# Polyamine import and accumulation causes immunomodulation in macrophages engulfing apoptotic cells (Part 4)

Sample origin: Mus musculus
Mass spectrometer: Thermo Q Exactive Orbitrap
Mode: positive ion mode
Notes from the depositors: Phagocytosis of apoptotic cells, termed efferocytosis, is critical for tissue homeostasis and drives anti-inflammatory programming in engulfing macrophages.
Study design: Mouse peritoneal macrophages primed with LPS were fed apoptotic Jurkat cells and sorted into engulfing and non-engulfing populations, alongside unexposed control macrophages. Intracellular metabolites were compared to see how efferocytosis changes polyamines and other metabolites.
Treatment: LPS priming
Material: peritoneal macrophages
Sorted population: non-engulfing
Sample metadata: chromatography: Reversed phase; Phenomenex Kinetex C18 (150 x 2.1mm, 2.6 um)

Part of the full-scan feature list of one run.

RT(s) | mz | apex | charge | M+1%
138 | 74.097 | 1.3e6 | - | -
138 | 140.077 | 8.5e4 | - | -
138 | 440.357 | 3.1e4 | - | -
138 | 675.674 | 2.8e4 | - | -
138 | 122.071 | 1.1e6 | - | -
138 | 156.040 | 7.5e4 | - | -
139 | 125.071 | 2.2e5 | 1 | 7
139 | 140.045 | 1.1e5 | - | -
139 | 73.040 | 1.1e5 | - | -
139 | 82.066 | 4.0e4 | - | -
139 | 203.143 | 1.1e5 | - | -
139 | 352.305 | 5.9e4 | - | -
139 | 102.066 | 4.9e4 | - | -
139 | 502.346 | 4.1e4 | - | -
139 | 396.331 | 2.7e4 | - | -
139 | 524.359 | 2.7e4 | 2 | 58
139 | 308.278 | 5.8e4 | - | -
139 | 113.075 | 5.1e4 | - | -
139 | 86.037 | 4.0e4 | - | -
139 | 291.252 | 2.9e4 | - | -
139 | 336.310 | 2.4e4 | - | -
140 | 100.060 | 1.2e5 | - | -
140 | 113.067 | 5.2e4 | - | -
140 | 159.066 | 3.4e4 | - | -
140 | 198.087 | 7.0e4 | - | -
140 | 113.075 | 4.6e4 | - | -
140 | 89.071 | 4.0e4 | - | -
140 | 85.037 | 3.8e4 | - | -
140 | 480.334 | 2.9e4 | - | -
140 | 854.579 | 2.4e4 | - | -
140 | 116.054 | 2.4e4 | - | -
140 | 125.095 | 3.3e4 | - | -
141 | 191.092 | 7.8e4 | - | -
141 | 298.273 | 5.7e4 | 1 | 29
141 | 403.231 | 5.2e4 | - | -
141 | 280.263 | 4.8e4 | - | -
141 | 119.060 | 3.3e4 | - | -
141 | 810.554 | 3.2e4 | - | -
141 | 121.076 | 3.0e4 | - | -
141 | 110.084 | 2.3e4 | - | -
141 | 72.045 | 8.1e5 | - | -
141 | 73.053 | 1.2e5 | - | -
141 | 133.061 | 8.6e4 | - | -
141 | 239.133 | 3.3e4 | - | -
141 | 132.053 | 3.0e4 | - | -
141 | 124.039 | 2.9e4 | - | -
141 | 86.097 | 2.8e4 | - | -
141 | 142.088 | 2.4e4 | - | -
141 | 184.108 | 2.3e4 | - | -
142 | 634.451 | 9.8e4 | 1 | 34
142 | 678.477 | 8.3e4 | 1 | 42
142 | 722.503 | 7.2e4 | 1 | 40
142 | 766.529 | 4.5e4 | 1 | 56
142 | 170.117 | 2.9e4 | - | -
142 | 74.097 | 1.3e6 | - | -
142 | 590.425 | 7.9e4 | 1 | 50
142 | 150.102 | 5.7e4 | - | -
142 | 322.294 | 3.4e4 | - | -
142 | 128.045 | 2.8e4 | - | -
142 | 124.093 | 2.8e4 | - | -
142 | 155.069 | 2.4e4 | - | -
143 | 278.247 | 4.3e4 | - | -
143 | 98.080 | 3.1e4 | - | -
143 | 104.071 | 2.4e4 | - | -
143 | 74.061 | 5.5e5 | 1 | 3
143 | 90.055 | 4.1e5 | - | -
143 | 92.035 | 9.0e4 | - | -
143 | 117.030 | 7.7e4 | - | -
143 | 546.399 | 7.4e4 | 1 | 41
143 | 140.077 | 7.0e4 | - | -
143 | 502.372 | 6.3e4 | 1 | 34
143 | 84.032 | 5.7e4 | - | -
143 | 131.045 | 5.6e4 | - | -
143 | 211.082 | 4.1e4 | - | -
143 | 170.056 | 3.5e4 | - | -
143 | 126.030 | 3.2e4 | - | -
143 | 127.074 | 2.2e4 | - | -
143 | 169.072 | 2.2e4 | - | -
143 | 74.048 | 2.4e5 | - | -
144 | 112.051 | 4.3e5 | - | -
144 | 82.053 | 1.3e5 | - | -
144 | 116.058 | 9.0e4 | - | -
144 | 172.133 | 5.1e4 | - | -
144 | 458.346 | 4.5e4 | 1 | 38
144 | 480.156 | 9.8e4 | 1 | 29
144 | 463.129 | 8.5e4 | 1 | 42
144 | 414.320 | 4.6e4 | - | -
144 | 370.294 | 2.7e4 | - | -
144 | 445.118 | 2.6e4 | - | -
144 | 223.063 | 2.2e4 | - | -
144 | 526.291 | 2.2e4 | - | -
144 | 102.068 | 2.1e4 | - | -
145 | 300.991 | 2.6e4 | - | -
146 | 170.096 | 8.4e5 | - | -
146 | 155.092 | 3.3e4 | - | -
146 | 240.180 | 3.1e4 | - | -
146 | 702.491 | 2.6e4 | - | -
146 | 158.056 | 2.4e4 | - | -
146 | 110.522 | 2.1e4 | - | -
146 | 124.051 | 8.2e5 | - | -
146 | 68.050 | 5.0e5 | - | -
146 | 101.067 | 4.5e5 | - | -
146 | 110.072 | 3.6e5 | - | -
146 | 136.087 | 3.4e5 | - | -
146 | 190.108 | 2.7e4 | - | -
146 | 114.079 | 2.4e4 | - | -
146 | 139.098 | 2.4e4 | - | -
146 | 99.059 | 2.3e4 | - | -
147 | 74.061 | 4.7e5 | - | -
147 | 674.461 | 7.5e4 | 1 | 43
147 | 88.040 | 6.9e4 | - | -
147 | 125.084 | 6.6e4 | - | -
147 | 86.037 | 4.2e4 | - | -
147 | 126.079 | 4.1e4 | - | -
147 | 228.232 | 9.6e4 | - | -
148 | 146.980 | 1.9e5 | - | -
148 | 116.107 | 7.4e4 | - | -
148 | 173.082 | 2.7e4 | - | -
148 | 732.549 | 3.0e4 | - | -
148 | 724.525 | 2.8e4 | - | -
148 | 378.320 | 1.2e5 | 1 | 20
148 | 786.597 | 2.7e4 | - | -
148 | 187.097 | 2.1e4 | - | -
149 | 95.061 | 6.6e5 | - | -
149 | 82.042 | 6.1e4 | - | -
149 | 131.534 | 4.2e4 | - | -
149 | 134.045 | 3.4e4 | - | -
149 | 254.247 | 8.4e5 | 1 | 14
149 | 113.067 | 4.7e4 | - | -
149 | 102.067 | 3.7e4 | - | -
150 | 100.076 | 6.8e4 | - | -
150 | 482.323 | 6.6e4 | - | -
150 | 86.037 | 2.9e4 | - | -
150 | 688.519 | 3.4e4 | - | -
150 | 644.493 | 4.8e4 | 1 | 37
150 | 450.320 | 2.1e4 | - | -
151 | 502.291 | 6.7e4 | - | -
151 | 536.164 | 2.7e4 | - | -
152 | 72.045 | 5.7e5 | - | -
152 | 600.467 | 5.1e4 | - | -
152 | 556.440 | 4.9e4 | 1 | 36
152 | 259.205 | 3.2e4 | - | -
152 | 280.263 | 6.8e5 | 1 | 17
152 | 512.415 | 5.6e4 | - | -
152 | 263.236 | 2.2e4 | - | -
153 | 468.388 | 5.6e4 | 1 | 32
153 | 242.247 | 6.2e4 | 1 | 28
153 | 424.362 | 4.5e4 | - | -
153 | 336.325 | 4.0e4 | - | -
153 | 425.365 | 2.1e4 | - | -
154 | 380.336 | 4.7e4 | - | -
154 | 92.035 | 4.6e4 | - | -
154 | 146.071 | 3.2e4 | - | -
154 | 72.045 | 4.9e5 | - | -
154 | 74.061 | 4.4e5 | - | -
154 | 336.310 | 5.7e4 | - | -
154 | 319.283 | 2.6e4 | - | -
154 | 364.341 | 2.5e4 | - | -
154 | 86.037 | 3.2e4 | - | -
155 | 113.067 | 4.4e4 | - | -
155 | 124.083 | 4.1e4 | - | -
156 | 352.320 | 8.3e4 | 1 | 30
156 | 397.378 | 3.2e4 | - | -
156 | 105.043 | 2.7e5 | - | -
156 | 83.063 | 2.4e5 | - | -
156 | 703.573 | 1.6e5 | 1 | 45
156 | 810.598 | 7.7e4 | - | -
156 | 83.065 | 6.6e4 | - | -
156 | 808.582 | 5.0e4 | - | -
156 | 813.683 | 5.0e4 | 1 | 52
156 | 761.586 | 3.4e4 | - | -
156 | 130.533 | 2.2e4 | - | -
156 | 74.097 | 1.0e6 | - | -
156 | 140.076 | 6.2e4 | - | -
156 | 83.066 | 3.5e4 | - | -
156 | 758.567 | 3.2e4 | 1 | 56
156 | 762.596 | 3.2e4 | 1 | 46
157 | 528.306 | 2.2e4 | - | -
157 | 124.093 | 3.6e4 | - | -
157 | 113.076 | 3.1e4 | - | -
158 | 83.063 | 2.9e5 | - | -
158 | 268.263 | 2.3e5 | 1 | 21
158 | 99.059 | 2.1e4 | - | -
159 | 140.077 | 4.3e4 | - | -
159 | 113.067 | 3.7e4 | - | -
159 | 144.982 | 7.0e5 | 1 | 3
159 | 554.175 | 3.0e5 | 1 | 52
159 | 582.205 | 4.9e4 | - | -
159 | 583.206 | 4.0e4 | - | -
159 | 537.147 | 2.5e4 | - | -
159 | 559.129 | 2.4e4 | - | -
159 | 519.137 | 2.3e4 | - | -
160 | 371.100 | 7.2e4 | - | -
160 | 84.064 | 1.1e6 | - | -
160 | 269.099 | 6.8e4 | - | -
162 | 85.077 | 7.2e5 | - | -
162 | 72.045 | 5.8e5 | - | -
162 | 450.378 | 3.8e5 | 1 | 27
162 | 124.051 | 4.8e5 | - | -
162 | 478.409 | 5.5e4 | - | -
163 | 433.351 | 5.9e4 | 1 | 25
163 | 117.066 | 7.1e5 | - | -
163 | 68.050 | 4.5e5 | - | -
163 | 74.061 | 4.4e5 | - | -
163 | 101.067 | 3.6e5 | - | -
163 | 113.067 | 4.0e4 | - | -
163 | 86.037 | 3.4e4 | - | -
164 | 74.097 | 8.4e5 | - | -
164 | 170.096 | 8.8e5 | - | -
164 | 112.051 | 3.7e5 | - | -
164 | 223.988 | 1.2e5 | - | -
166 | 124.082 | 3.8e4 | - | -
167 | 256.263 | 2.2e5 | 1 | 15
167 | 69.046 | 1.2e5 | - | -
167 | 100.076 | 9.0e4 | - | -
168 | 71.061 | 1.5e6 | - | -
168 | 113.067 | 4.8e4 | - | -
168 | 563.549 | 1.2e5 | 1 | 28
168 | 265.252 | 8.6e4 | - | -
168 | 70.569 | 3.0e4 | - | -
168 | 85.053 | 2.2e4 | - | -
169 | 112.018 | 2.2e4 | - | -
169 | 336.325 | 3.0e4 | - | -
169 | 140.076 | 6.7e4 | - | -
169 | 110.522 | 3.1e4 | - | -
169 | 130.097 | 2.5e4 | - | -
170 | 84.068 | 2.8e4 | - | -
170 | 110.072 | 3.2e5 | - | -
170 | 140.077 | 4.7e4 | - | -
170 | 111.020 | 4.2e4 | - | -
170 | 124.051 | 7.0e5 | - | -
170 | 74.061 | 4.6e5 | - | -
170 | 497.342 | 3.9e4 | - | -
170 | 119.061 | 3.8e4 | - | -
170 | 194.139 | 2.2e4 | - | -
171 | 89.507 | 2.2e4 | - | -
171 | 272.257 | 3.2e4 | - | -
172 | 117.066 | 7.8e5 | - | -
172 | 72.045 | 6.9e5 | - | -
172 | 113.067 | 4.8e4 | - | -
172 | 83.052 | 4.1e4 | - | -
172 | 184.108 | 2.8e4 | - | -
173 | 74.097 | 7.9e5 | - | -
173 | 74.061 | 5.6e5 | - | -
173 | 226.180 | 4.9e4 | - | -
173 | 86.037 | 4.1e4 | - | -
173 | 308.294 | 3.2e4 | - | -
173 | 354.335 | 2.5e4 | - | -
173 | 84.058 | 4.2e5 | - | -
173 | 105.043 | 2.9e5 | 1 | 5
173 | 274.273 | 2.6e5 | 1 | 15
173 | 496.338 | 1.0e5 | - | -
173 | 102.075 | 9.4e4 | - | -
173 | 209.153 | 2.3e4 | - | -
173 | 132.055 | 3.6e4 | - | -
174 | 95.061 | 6.4e5 | - | -
174 | 110.522 | 2.5e4 | - | -
174 | 81.043 | 6.9e4 | - | -
174 | 113.107 | 6.3e4 | - | -
175 | 101.067 | 4.6e5 | - | -
175 | 179.084 | 2.1e4 | - | -
176 | 270.278 | 6.9e4 | - | -
176 | 140.076 | 6.7e4 | - | -
177 | 228.195 | 8.8e4 | - | -
177 | 131.045 | 5.9e4 | - | -
177 | 130.061 | 4.6e4 | - | -
177 | 450.377 | 3.4e4 | - | -
177 | 244.190 | 2.8e4 | - | -
177 | 117.066 | 1.1e6 | - | -
177 | 68.050 | 8.2e5 | - | -
177 | 114.074 | 5.4e5 | - | -
177 | 96.056 | 4.6e5 | - | -
177 | 141.079 | 1.1e5 | - | -
177 | 82.042 | 9.4e4 | - | -
177 | 140.076 | 9.2e4 | - | -
177 | 113.067 | 9.0e4 | - | -
177 | 124.083 | 8.8e4 | - | -
177 | 140.087 | 8.6e4 | - | -
177 | 113.068 | 8.6e4 | - | -
177 | 124.082 | 7.4e4 | - | -
177 | 140.089 | 3.3e4 | - | -
177 | 455.333 | 3.0e4 | - | -
177 | 136.075 | 2.9e4 | - | -
177 | 124.059 | 2.8e4 | - | -
177 | 179.084 | 2.2e4 | - | -
177 | 168.125 | 2.1e4 | - | -
177 | 95.061 | 1.1e6 | - | -
177 | 75.056 | 5.1e5 | - | -
177 | 115.050 | 5.0e5 | - | -
177 | 139.074 | 3.3e5 | - | -
177 | 140.086 | 5.9e4 | - | -
177 | 126.079 | 5.0e4 | - | -
177 | 132.055 | 3.9e4 | - | -
177 | 87.045 | 2.5e4 | - | -
178 | 72.045 | 1.1e6 | - | -
178 | 182.985 | 7.9e4 | - | -
178 | 124.091 | 6.1e4 | - | -
178 | 89.071 | 5.4e4 | - | -
178 | 89.035 | 2.2e4 | - | -
178 | 113.075 | 8.5e4 | - | -
178 | 113.074 | 4.5e4 | - | -
178 | 79.022 | 3.3e4 | - | -
178 | 140.071 | 2.2e4 | - | -
178 | 113.078 | 2.1e4 | - | -
180 | 522.435 | 7.6e5 | 1 | 32
180 | 74.097 | 6.8e5 | - | -
180 | 505.408 | 8.7e4 | 1 | 33
180 | 550.467 | 6.5e4 | 1 | 35
180 | 132.056 | 5.4e4 | - | -
180 | 206.103 | 4.6e4 | - | -
180 | 146.071 | 4.4e4 | - | -
180 | 173.082 | 3.7e4 | - | -
180 | 527.390 | 3.3e4 | 1 | 49
180 | 83.047 | 2.7e4 | - | -
180 | 187.097 | 2.6e4 | - | -
180 | 133.076 | 2.2e4 | - | -
180 | 124.051 | 1.2e6 | - | -
180 | 160.074 | 1.6e5 | - | -
180 | 159.113 | 8.4e4 | - | -
180 | 140.077 | 6.7e4 | - | -
180 | 121.076 | 5.8e4 | - | -
180 | 204.088 | 5.3e4 | - | -
180 | 232.119 | 3.6e4 | - | -
180 | 133.051 | 3.2e4 | - | -
180 | 310.309 | 3.1e4 | - | -
180 | 73.064 | 3.0e4 | - | -
180 | 174.077 | 2.7e4 | - | -
180 | 214.108 | 2.5e4 | - | -
180 | 150.085 | 2.4e4 | - | -
181 | 122.071 | 1.4e6 | - | -
181 | 140.045 | 1.4e5 | - | -
181 | 164.094 | 2.6e4 | - | -
181 | 192.124 | 2.3e4 | - | -
181 | 209.103 | 2.3e4 | - | -
181 | 194.140 | 2.3e4 | - | -
181 | 144.102 | 2.2e4 | - | -
181 | 167.056 | 2.1e4 | - | -
181 | 85.077 | 1.0e6 | - | -
181 | 112.051 | 7.1e5 | - | -
181 | 74.097 | 6.6e5 | - | -
181 | 82.053 | 1.9e5 | - | -
181 | 109.040 | 7.2e4 | - | -
181 | 151.061 | 4.3e4 | - | -
181 | 125.107 | 4.2e4 | - | -
181 | 107.071 | 3.9e4 | - | -
181 | 136.062 | 3.7e4 | - | -
181 | 114.079 | 3.5e4 | - | -
181 | 230.247 | 3.4e4 | - | -
181 | 137.058 | 3.0e4 | - | -
181 | 119.045 | 2.6e4 | - | -
181 | 813.680 | 2.5e4 | - | -
181 | 113.090 | 2.4e4 | - | -
181 | 220.082 | 2.2e4 | - | -
181 | 384.346 | 2.1e4 | - | -
181 | 157.080 | 2.1e4 | - | -
181 | 72.045 | 8.8e5 | - | -
181 | 74.061 | 7.6e5 | - | -
181 | 84.058 | 5.0e5 | 1 | 6
181 | 86.037 | 6.8e4 | - | -
181 | 132.055 | 4.7e4 | - | -
181 | 118.069 | 4.3e4 | - | -
181 | 296.294 | 3.9e4 | - | -
181 | 102.068 | 3.8e4 | - | -
181 | 114.103 | 3.2e4 | - | -
181 | 137.095 | 3.0e4 | - | -
181 | 203.092 | 2.7e4 | - | -
181 | 103.087 | 2.6e4 | - | -
181 | 119.082 | 2.5e4 | - | -
181 | 94.066 | 2.3e4 | - | -
181 | 758.566 | 2.3e4 | - | -
182 | 145.985 | 3.5e4 | - | -
182 | 110.522 | 2.8e4 | - | -
182 | 92.035 | 9.0e4 | - | -
182 | 117.030 | 8.1e4 | - | -
182 | 89.035 | 2.2e4 | - | -
183 | 75.032 | 2.9e4 | - | -
183 | 97.059 | 2.5e4 | - | -
183 | 213.146 | 2.8e4 | - | -
183 | 130.096 | 2.7e4 | - | -
184 | 132.056 | 6.3e4 | - | -
184 | 96.045 | 3.3e4 | - | -
184 | 298.346 | 3.1e4 | - | -
184 | 197.066 | 2.6e4 | - | -
184 | 104.050 | 2.5e4 | - | -
184 | 143.045 | 2.4e4 | - | -
184 | 189.077 | 2.2e4 | - | -
184 | 114.079 | 2.3e4 | - | -
184 | 124.092 | 6.4e4 | - | -
184 | 140.088 | 4.9e4 | - | -
185 | 628.193 | 2.6e5 | 1 | 55
185 | 656.224 | 3.7e4 | 1 | 66
185 | 633.149 | 1.3e5 | 1 | 47
185 | 223.063 | 2.1e4 | - | -
186 | 89.069 | 1.4e6 | 1 | 5
186 | 88.068 | 1.1e5 | - | -
186 | 106.001 | 4.8e4 | - | -
186 | 357.146 | 4.0e4 | - | -
186 | 429.120 | 3.0e4 | - | -
186 | 194.117 | 2.5e4 | - | -
187 | 130.096 | 2.3e4 | - | -
